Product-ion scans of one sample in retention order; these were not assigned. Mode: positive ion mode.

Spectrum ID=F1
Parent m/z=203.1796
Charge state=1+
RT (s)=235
Mass|Rel. Int.
81.070|25
95.086|62
105.070|33
107.086|34
109.102|48
119.086|56
133.101|35
147.117|58
161.132|27
203.179|100

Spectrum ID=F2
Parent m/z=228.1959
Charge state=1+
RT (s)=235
Mass|Rel. Int.
55.055|20
67.055|37
69.071|22
81.070|46
83.086|46
95.086|100
97.102|26
109.101|61
133.101|15
175.149|17

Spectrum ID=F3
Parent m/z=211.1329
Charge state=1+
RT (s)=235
Mass|Rel. Int.
55.055|28
79.055|29
81.034|100
81.070|42
83.050|41
83.086|35
91.055|30
95.050|36
95.086|24
119.086|25

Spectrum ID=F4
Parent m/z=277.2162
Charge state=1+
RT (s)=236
Mass|Rel. Int.
67.055|43
81.070|63
93.070|85
95.086|70
107.086|90
109.102|100
121.101|99
133.101|42
135.117|70
277.216|49

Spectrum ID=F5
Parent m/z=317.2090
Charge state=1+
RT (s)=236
Mass|Rel. Int.
60.045|6
61.011|7
81.071|5
84.960|7
164.902|6
177.226|5
240.941|5
243.908|5
310.223|5
317.208|100

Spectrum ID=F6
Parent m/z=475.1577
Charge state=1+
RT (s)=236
Mass|Rel. Int.
129.912|1
265.174|2
424.324|1
475.157|100

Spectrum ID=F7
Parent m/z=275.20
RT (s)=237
Mass|Rel. Int.
55.055|28
67.055|28
81.070|40
91.055|42
95.086|34
105.070|95
119.086|79
133.101|95
147.117|68
275.201|100

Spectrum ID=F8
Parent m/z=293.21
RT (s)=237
Mass|Rel. Int.
71.086|22
81.071|25
93.070|18
95.050|30
95.086|35
107.086|37
119.086|22
133.101|18
151.112|100
293.209|50

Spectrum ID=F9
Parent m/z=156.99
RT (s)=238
Mass|Rel. Int.
53.940|6
74.938|32
78.998|17
92.948|10
97.008|33
106.992|83
115.964|100
125.003|97
126.955|6
133.975|16

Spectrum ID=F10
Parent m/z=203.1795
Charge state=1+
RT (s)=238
Mass|Rel. Int.
81.070|22
84.960|31
95.086|54
105.070|22
107.086|31
109.101|40
119.086|28
133.101|33
147.117|57
203.179|100

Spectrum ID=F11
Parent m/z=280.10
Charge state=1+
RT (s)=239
Mass|Rel. Int.
149.023|14
150.027|2
201.046|30
202.050|6
219.057|87
220.060|17
280.096|100

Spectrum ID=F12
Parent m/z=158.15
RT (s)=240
Mass|Rel. Int.
55.935|19
78.998|21
97.008|30
102.092|9
106.992|100
117.960|8
125.003|93
128.951|25
135.945|13
158.154|20

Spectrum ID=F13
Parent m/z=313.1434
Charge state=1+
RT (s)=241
Mass|Rel. Int.
57.071|3
105.034|23
105.070|3
109.101|3
121.101|3
252.914|3
267.138|100
268.142|5
295.133|67
296.136|3

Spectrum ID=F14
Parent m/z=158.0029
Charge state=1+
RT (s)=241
Mass|Rel. Int.
55.935|13
74.938|6
78.998|20
97.008|28
102.092|7
106.992|100
115.964|16
125.003|95
128.951|16
135.945|9

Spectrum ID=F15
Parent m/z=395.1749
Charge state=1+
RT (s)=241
Mass|Rel. Int.
98.097|100
182.154|17
311.117|49

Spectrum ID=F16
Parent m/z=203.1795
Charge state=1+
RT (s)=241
Mass|Rel. Int.
84.960|28
95.086|51
105.070|26
107.086|30
109.101|34
119.086|24
133.101|25
147.117|69
161.133|24
203.179|100

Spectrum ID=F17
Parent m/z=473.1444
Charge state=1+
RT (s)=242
Mass|Rel. Int.
149.023|100
175.039|15
193.049|54
341.065|55
342.069|6
359.076|31
385.091|55
386.094|7
429.118|23
473.143|6

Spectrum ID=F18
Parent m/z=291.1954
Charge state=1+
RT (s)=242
Mass|Rel. Int.
79.055|36
81.070|51
93.070|36
107.086|39
109.065|46
119.086|58
131.086|38
135.080|100
145.101|45
147.080|40

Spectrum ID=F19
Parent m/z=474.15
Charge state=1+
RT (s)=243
Mass|Rel. Int.
149.023|100
150.027|14
175.039|13
193.049|52
341.065|49
342.068|16
359.076|23
385.091|45
386.095|18
429.118|17

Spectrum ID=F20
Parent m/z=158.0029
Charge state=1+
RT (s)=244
Mass|Rel. Int.
55.935|14
74.938|6
78.997|21
97.008|29
106.992|100
115.964|16
117.960|6
125.003|93
128.951|18
135.945|8

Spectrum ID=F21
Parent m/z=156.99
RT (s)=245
Mass|Rel. Int.
74.938|32
78.997|14
92.948|10
97.008|26
106.992|75
113.964|4
115.964|100
125.003|83
126.956|5
133.975|17

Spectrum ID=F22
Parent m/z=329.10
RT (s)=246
Mass|Rel. Int.
151.039|37
164.047|34
177.055|5
238.063|7
269.081|40
283.060|7
297.075|47
299.054|17
314.078|100
329.102|62

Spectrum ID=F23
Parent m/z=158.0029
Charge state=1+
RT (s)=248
Mass|Rel. Int.
55.935|14
74.938|7
78.998|19
97.008|29
106.992|100
115.964|17
117.960|6
125.003|94
128.951|17
135.945|8

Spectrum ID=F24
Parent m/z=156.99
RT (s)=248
Mass|Rel. Int.
53.940|5
74.938|33
78.998|16
92.948|10
97.008|28
106.992|81
115.964|100
125.003|91
126.955|6
133.975|20

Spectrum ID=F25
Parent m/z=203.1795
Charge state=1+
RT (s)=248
Mass|Rel. Int.
81.070|19
95.086|56
105.070|16
107.086|31
109.101|37
121.101|21
133.101|20
147.117|39
161.132|17
203.179|100

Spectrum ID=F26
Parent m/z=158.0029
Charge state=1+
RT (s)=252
Mass|Rel. Int.
55.935|15
74.938|7
78.998|21
97.008|31
106.992|100
115.964|18
117.960|7
125.003|97
128.951|17
135.945|8

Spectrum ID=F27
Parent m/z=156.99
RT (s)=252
Mass|Rel. Int.
72.938|3
74.938|29
78.998|12
92.948|10
97.008|25
106.992|67
115.964|100
125.003|76
126.955|5
133.975|17

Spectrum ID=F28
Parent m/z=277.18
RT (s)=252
Mass|Rel. Int.
67.055|9
79.055|8
81.070|17
93.070|13
95.086|11
107.086|8
111.044|12
121.101|9
135.117|8
137.060|100

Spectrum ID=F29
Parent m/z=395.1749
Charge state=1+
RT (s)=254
Mass|Rel. Int.
98.097|100
99.100|2
114.128|5
182.154|16
311.117|55
312.122|3

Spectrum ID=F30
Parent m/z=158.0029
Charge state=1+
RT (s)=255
Mass|Rel. Int.
55.935|13
74.938|7
78.998|20
97.008|31
106.992|100
115.964|18
117.960|7
125.003|96
128.951|15
135.945|7

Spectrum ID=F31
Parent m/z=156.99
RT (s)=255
Mass|Rel. Int.
53.940|4
74.938|31
78.998|14
92.948|11
97.008|26
106.992|68
115.964|100
125.003|77
126.955|5
133.975|18

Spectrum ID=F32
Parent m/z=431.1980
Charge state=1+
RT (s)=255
Mass|Rel. Int.
119.060|2
195.091|9
220.087|100
221.090|7
237.113|20
313.144|52
314.146|6
431.197|78

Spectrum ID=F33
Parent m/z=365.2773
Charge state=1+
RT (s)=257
Mass|Rel. Int.
71.003|4
126.053|88
173.133|5
219.932|3
240.232|79
241.235|5
262.214|39
307.272|100
308.277|4
365.278|8

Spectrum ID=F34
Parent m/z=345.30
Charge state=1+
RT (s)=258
Mass|Rel. Int.
57.070|2
95.086|2
183.175|3
184.177|4
226.216|3
240.232|31
241.235|100
242.238|14

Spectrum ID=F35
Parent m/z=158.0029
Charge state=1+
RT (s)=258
Mass|Rel. Int.
55.935|13
74.938|8
78.998|21
97.008|30
106.992|100
115.964|18
117.960|7
125.003|97
128.951|15
135.945|8

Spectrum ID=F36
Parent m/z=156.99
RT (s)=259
Mass|Rel. Int.
74.938|31
78.998|12
92.948|11
97.008|24
106.992|65
113.964|4
115.964|100
125.003|73
126.956|4
133.975|19

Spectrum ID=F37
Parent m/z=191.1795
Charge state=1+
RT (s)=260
Mass|Rel. Int.
69.070|26
93.070|28
95.086|61
97.102|48
107.086|47
109.101|50
121.101|83
135.080|33
135.117|100
191.179|73

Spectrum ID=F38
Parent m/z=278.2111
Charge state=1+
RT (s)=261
Mass|Rel. Int.
95.086|64
107.086|63
109.101|56
110.060|52
121.101|61
135.117|52
145.101|49
147.117|63
201.164|56
278.211|100

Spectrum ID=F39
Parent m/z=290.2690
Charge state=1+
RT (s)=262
Mass|Rel. Int.
56.050|16
57.070|11
58.066|14
71.086|7
74.061|16
88.076|13
118.086|10
122.081|25
242.248|100
290.269|86

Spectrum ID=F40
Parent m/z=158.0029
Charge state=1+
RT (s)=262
Mass|Rel. Int.
55.935|12
74.938|8
78.998|20
97.008|31
106.992|100
115.964|21
117.960|8
125.003|97
128.951|14
135.945|7

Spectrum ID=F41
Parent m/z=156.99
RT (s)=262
Mass|Rel. Int.
74.938|30
78.997|13
92.948|12
97.008|28
106.992|69
113.964|4
115.964|100
125.003|79
126.955|5
133.975|20

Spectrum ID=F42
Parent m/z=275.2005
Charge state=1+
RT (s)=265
Mass|Rel. Int.
67.055|35
81.070|36
105.070|57
107.049|39
107.086|42
119.086|66
133.101|64
147.117|68
149.096|41
275.200|100

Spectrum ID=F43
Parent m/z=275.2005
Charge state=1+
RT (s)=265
Mass|Rel. Int.
67.055|64
81.070|67
91.055|68
93.070|76
105.070|98
107.086|70
119.086|99
133.101|88
147.117|91
275.200|100

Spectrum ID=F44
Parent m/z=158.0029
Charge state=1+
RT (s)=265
Mass|Rel. Int.
55.935|12
74.938|7
78.997|20
97.008|32
106.992|95
115.964|19
117.960|7
125.003|100
128.951|15
135.945|7

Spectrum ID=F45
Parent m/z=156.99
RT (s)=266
Mass|Rel. Int.
74.938|30
78.998|12
92.948|9
97.008|22
106.992|58
113.964|3
115.964|100
125.003|69
126.955|4
133.975|18

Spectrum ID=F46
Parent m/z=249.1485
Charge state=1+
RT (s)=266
Mass|Rel. Int.
79.055|8
81.070|12
107.086|14
109.065|7
111.044|8
125.060|4
135.080|5
137.060|100
151.075|4
185.132|4

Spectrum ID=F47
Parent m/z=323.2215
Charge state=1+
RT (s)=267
Mass|Rel. Int.
71.086|31
81.070|14
93.070|11
95.086|17
99.081|22
181.122|96
221.153|23
277.216|45
305.211|100
323.221|15

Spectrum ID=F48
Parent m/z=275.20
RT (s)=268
Mass|Rel. Int.
81.070|38
91.055|49
93.070|38
105.070|86
107.086|39
119.086|85
133.101|94
147.117|78
159.117|41
275.200|100

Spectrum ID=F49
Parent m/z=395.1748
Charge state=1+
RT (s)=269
Mass|Rel. Int.
98.097|100
182.154|15
311.117|50
312.120|2

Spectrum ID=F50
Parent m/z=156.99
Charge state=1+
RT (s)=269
Mass|Rel. Int.
72.938|4
74.938|30
78.997|11
92.948|11
97.008|22
106.992|62
115.964|100
125.003|71
126.955|4
133.975|17

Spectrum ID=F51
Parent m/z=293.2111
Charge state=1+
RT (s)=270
Mass|Rel. Int.
64.045|40
67.055|42
71.086|60
93.070|40
95.049|35
95.086|38
107.049|40
151.112|100
163.112|48
177.127|52

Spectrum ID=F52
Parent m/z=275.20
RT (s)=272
Mass|Rel. Int.
71.086|43
81.070|39
91.055|43
105.070|60
119.086|68
133.101|78
147.117|61
159.117|65
161.096|48
275.200|100

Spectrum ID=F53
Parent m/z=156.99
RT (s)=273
Mass|Rel. Int.
72.938|3
74.938|32
78.998|12
92.948|10
97.008|22
106.992|61
115.964|100
125.003|68
126.955|3
133.975|17

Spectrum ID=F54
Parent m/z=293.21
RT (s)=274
Mass|Rel. Int.
55.055|17
67.055|20
79.055|18
81.070|32
93.070|17
95.050|45
95.086|23
109.101|18
151.112|100
163.112|20

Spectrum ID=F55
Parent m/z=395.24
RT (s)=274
Mass|Rel. Int.
98.097|100
182.154|15
311.117|48
312.120|4
395.242|7

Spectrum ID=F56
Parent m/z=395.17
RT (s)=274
Mass|Rel. Int.
57.070|2
98.097|100
182.154|16
311.117|49
395.174|3

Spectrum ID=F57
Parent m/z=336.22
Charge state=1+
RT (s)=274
Mass|Rel. Int.
67.055|18
69.070|15
81.070|19
109.102|16
246.093|18
251.733|18
279.136|18
312.966|16
336.221|100

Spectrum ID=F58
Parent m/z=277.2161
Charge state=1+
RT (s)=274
Mass|Rel. Int.
67.055|46
79.055|54
81.070|61
93.070|100
95.086|53
107.086|78
121.101|77
135.117|81
149.133|37
277.216|43

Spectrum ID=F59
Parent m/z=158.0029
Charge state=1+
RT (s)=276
Mass|Rel. Int.
55.935|10
74.938|9
78.998|19
97.008|31
106.992|97
115.964|23
117.960|9
125.003|100
128.951|12
135.945|6

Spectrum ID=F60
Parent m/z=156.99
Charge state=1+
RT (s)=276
Mass|Rel. Int.
74.938|30
78.998|11
92.948|11
97.008|22
106.992|59
113.964|3
115.964|100
125.003|68
126.955|3
133.975|19

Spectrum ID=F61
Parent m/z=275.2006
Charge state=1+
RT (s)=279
Mass|Rel. Int.
67.055|35
81.070|54
91.055|53
93.070|39
95.086|39
105.070|85
119.086|88
133.101|100
147.117|89
275.200|97

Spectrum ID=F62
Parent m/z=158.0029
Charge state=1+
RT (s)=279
Mass|Rel. Int.
55.935|11
74.938|8
78.998|18
97.008|32
106.992|95
115.964|20
117.960|8
125.003|100
128.951|13
135.945|7

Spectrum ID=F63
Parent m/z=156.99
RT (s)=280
Mass|Rel. Int.
74.938|31
78.998|11
92.948|10
97.008|20
106.992|54
113.964|2
115.964|100
125.003|62
126.955|3
133.975|19

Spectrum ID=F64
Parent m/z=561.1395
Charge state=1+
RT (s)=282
Mass|Rel. Int.
443.073|23
461.085|100
468.081|19
469.090|15
471.068|35
472.076|19
475.098|14
486.093|17
487.098|17
501.117|60

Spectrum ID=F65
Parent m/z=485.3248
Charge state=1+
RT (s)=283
Mass|Rel. Int.
75.998|5
93.071|5
109.101|9
133.101|9
154.915|4
191.188|6
219.136|5
467.311|11
485.328|100

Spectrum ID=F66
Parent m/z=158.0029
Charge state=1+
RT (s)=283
Mass|Rel. Int.
55.935|10
74.938|9
78.998|18
97.008|32
106.992|96
115.964|25
117.960|10
125.003|100
128.951|12
135.945|6

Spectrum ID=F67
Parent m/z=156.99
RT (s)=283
Mass|Rel. Int.
74.938|32
78.998|11
92.949|10
97.008|20
106.992|52
110.071|3
115.964|100
125.003|61
126.955|3
133.975|16

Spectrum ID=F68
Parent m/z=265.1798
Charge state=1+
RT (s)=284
Mass|Rel. Int.
95.086|12
145.101|23
159.117|13
177.091|13
187.148|13
191.106|14
201.164|26
205.122|22
247.169|67
265.179|100

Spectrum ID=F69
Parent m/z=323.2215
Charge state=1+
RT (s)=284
Mass|Rel. Int.
69.070|7
81.070|12
93.070|7
95.086|9
97.065|8
221.153|28
277.216|42
305.211|100
306.214|7
323.221|14

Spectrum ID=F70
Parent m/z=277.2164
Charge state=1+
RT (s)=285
Mass|Rel. Int.
67.055|79
79.055|80
81.070|98
93.070|100
95.086|68
107.086|80
119.086|63
121.101|65
133.101|66
277.217|92

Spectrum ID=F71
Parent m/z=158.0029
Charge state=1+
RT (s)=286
Mass|Rel. Int.
55.935|10
74.938|9
78.998|17
97.008|31
106.992|92
115.964|25
117.960|9
125.003|100
128.951|11
135.945|6

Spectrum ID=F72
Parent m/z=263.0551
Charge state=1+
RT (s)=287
Mass|Rel. Int.
174.031|13
190.026|5
192.042|6
205.013|5
220.037|13
230.021|17
233.008|13
248.032|100
249.035|6
263.055|74

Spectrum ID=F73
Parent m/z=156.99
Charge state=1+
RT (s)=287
Mass|Rel. Int.
74.938|32
78.998|10
92.949|9
97.008|20
106.992|52
110.072|3
115.964|100
116.972|4
125.003|60
133.975|18

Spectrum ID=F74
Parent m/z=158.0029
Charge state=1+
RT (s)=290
Mass|Rel. Int.
55.935|10
74.938|10
78.998|19
97.008|30
106.992|99
115.964|28
117.960|10
125.003|100
128.951|13
135.945|7

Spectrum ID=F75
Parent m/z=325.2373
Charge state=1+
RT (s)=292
Mass|Rel. Int.
67.055|56
69.071|59
81.071|100
83.086|93
95.086|88
107.086|52
109.101|62
121.101|61
135.117|57
219.099|73

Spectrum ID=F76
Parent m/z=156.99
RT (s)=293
Mass|Rel. Int.
53.940|3
74.938|32
78.998|11
92.948|9
97.008|18
106.992|51
110.072|3
115.964|100
125.003|56
133.975|18

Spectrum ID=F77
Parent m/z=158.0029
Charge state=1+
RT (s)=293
Mass|Rel. Int.
55.935|9
74.938|11
78.997|17
97.008|31
106.992|96
115.964|29
117.960|11
125.003|100
128.951|11
135.945|5

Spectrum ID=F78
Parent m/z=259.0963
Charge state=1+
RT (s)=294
Mass|Rel. Int.
119.086|8
133.101|8
189.054|33
205.049|33
217.049|47
217.085|19
231.066|8
231.102|7
244.072|9
259.096|100

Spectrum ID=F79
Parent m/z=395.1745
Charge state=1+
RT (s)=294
Mass|Rel. Int.
96.081|4
98.097|100
182.154|14
311.117|54
312.120|4
395.173|3

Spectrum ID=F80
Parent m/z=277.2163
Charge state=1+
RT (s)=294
Mass|Rel. Int.
67.055|60
79.055|54
81.070|62
93.070|100
95.086|42
107.086|74
121.101|64
135.117|62
149.132|36
277.216|68

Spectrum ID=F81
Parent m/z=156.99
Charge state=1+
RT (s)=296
Mass|Rel. Int.
74.938|30
78.997|9
92.948|10
97.008|17
106.992|49
114.966|2
115.964|100
116.973|2
125.002|54
133.975|17

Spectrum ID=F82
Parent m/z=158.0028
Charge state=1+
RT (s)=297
Mass|Rel. Int.
55.935|8
74.938|11
78.997|17
97.008|31
106.992|88
115.964|31
117.960|10
125.002|100
128.951|9
135.945|5

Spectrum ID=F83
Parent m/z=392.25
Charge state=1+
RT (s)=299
Mass|Rel. Int.
57.071|9
71.086|11
114.092|2
149.024|100
150.027|11
321.168|3
392.250|11

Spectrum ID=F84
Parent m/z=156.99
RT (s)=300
Mass|Rel. Int.
74.938|28
78.998|8
92.949|10
97.008|15
106.992|39
110.072|2
115.964|100
125.003|46
133.975|18

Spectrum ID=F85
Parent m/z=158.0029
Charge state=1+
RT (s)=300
Mass|Rel. Int.
55.935|8
74.938|11
78.997|17
97.008|31
106.992|88
115.964|29
117.960|11
125.002|100
128.951|10
135.945|5

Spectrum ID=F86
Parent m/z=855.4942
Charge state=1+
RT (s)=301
Mass|Rel. Int.
238.153|5
337.220|25
460.288|43
504.312|6
513.267|36
543.324|14
561.335|90
562.340|8
612.328|6
855.490|100

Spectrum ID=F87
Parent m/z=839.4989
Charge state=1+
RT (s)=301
Mass|Rel. Int.
518.294|43
519.298|6
573.336|10
601.331|12
627.381|6
632.373|20
645.394|10
712.435|11
811.503|24
839.498|100

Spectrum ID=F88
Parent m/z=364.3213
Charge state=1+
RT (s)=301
Mass|Rel. Int.
88.076|8
91.055|100
102.092|5
118.087|5
242.248|13
254.248|3
256.264|54
257.267|3
272.258|34
364.321|29

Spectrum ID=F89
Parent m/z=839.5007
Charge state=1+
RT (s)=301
Mass|Rel. Int.
518.295|59
519.298|26
573.338|13
601.332|15
632.375|25
633.377|13
645.394|14
811.506|28
812.509|22
839.500|100

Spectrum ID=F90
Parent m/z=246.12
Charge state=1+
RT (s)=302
Mass|Rel. Int.
131.049|21
132.053|4
159.044|5
161.060|3
189.055|100
190.058|26

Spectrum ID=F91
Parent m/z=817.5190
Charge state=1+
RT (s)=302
Mass|Rel. Int.
100.113|100
101.116|3
128.107|5
129.066|3
156.102|3
256.166|12
308.197|11
336.191|7
407.266|11
435.258|4

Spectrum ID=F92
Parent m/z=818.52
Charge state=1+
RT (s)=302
Mass|Rel. Int.
100.112|100
101.116|7
128.107|4
256.165|10
308.197|11
309.200|3
336.191|6
407.265|10
408.269|3
435.258|3

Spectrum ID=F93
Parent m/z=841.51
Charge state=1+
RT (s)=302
Mass|Rel. Int.
518.295|50
519.298|76
574.340|18
602.335|21
633.377|39
646.399|21
713.439|20
812.508|50
813.510|28
841.506|100

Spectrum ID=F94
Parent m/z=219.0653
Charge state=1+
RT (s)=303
Mass|Rel. Int.
117.070|8
128.062|7
131.049|6
145.065|7
159.044|27
161.132|6
173.060|13
189.055|21
201.054|11
219.065|100

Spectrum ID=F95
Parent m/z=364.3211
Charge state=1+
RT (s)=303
Mass|Rel. Int.
88.076|9
91.055|100
92.058|12
102.092|5
242.248|10
256.263|43
257.267|14
272.258|27
273.262|9
364.321|16

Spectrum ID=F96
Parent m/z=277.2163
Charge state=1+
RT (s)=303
Mass|Rel. Int.
67.055|56
79.055|44
81.070|54
93.070|100
95.086|44
107.086|75
121.101|46
135.117|52
149.133|31
277.216|52

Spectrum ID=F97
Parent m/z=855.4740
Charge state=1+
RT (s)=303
Mass|Rel. Int.
137.965|3
277.858|4
358.423|4
421.414|4
422.454|4
460.286|5
534.270|18
561.342|4
827.474|18
855.474|100

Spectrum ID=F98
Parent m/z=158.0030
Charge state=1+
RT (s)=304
Mass|Rel. Int.
55.935|7
74.938|13
78.998|19
97.008|34
106.992|96
115.964|37
117.960|13
125.003|100
128.951|10
133.975|6

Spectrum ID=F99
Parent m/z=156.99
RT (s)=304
Mass|Rel. Int.
72.938|2
74.938|32
78.998|8
92.949|11
97.008|14
106.992|38
115.964|100
116.973|3
125.003|45
133.975|18

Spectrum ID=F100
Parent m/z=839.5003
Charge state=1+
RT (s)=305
Mass|Rel. Int.
518.295|41
519.301|7
573.340|10
601.334|14
632.375|22
645.393|10
712.430|11
811.508|25
812.510|8
839.499|100

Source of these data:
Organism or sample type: Euphorbiaceae
Instrument: Q-Exactive Plus
Preparation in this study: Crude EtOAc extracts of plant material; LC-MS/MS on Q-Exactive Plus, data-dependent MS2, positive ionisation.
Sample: material: plant crude extract; extract: ethyl acetate; setting: New Caledonia; method: Q-Exactive Plus, ddMS2, positive mode
Project: New Caledonian Euphorbiaceae part2
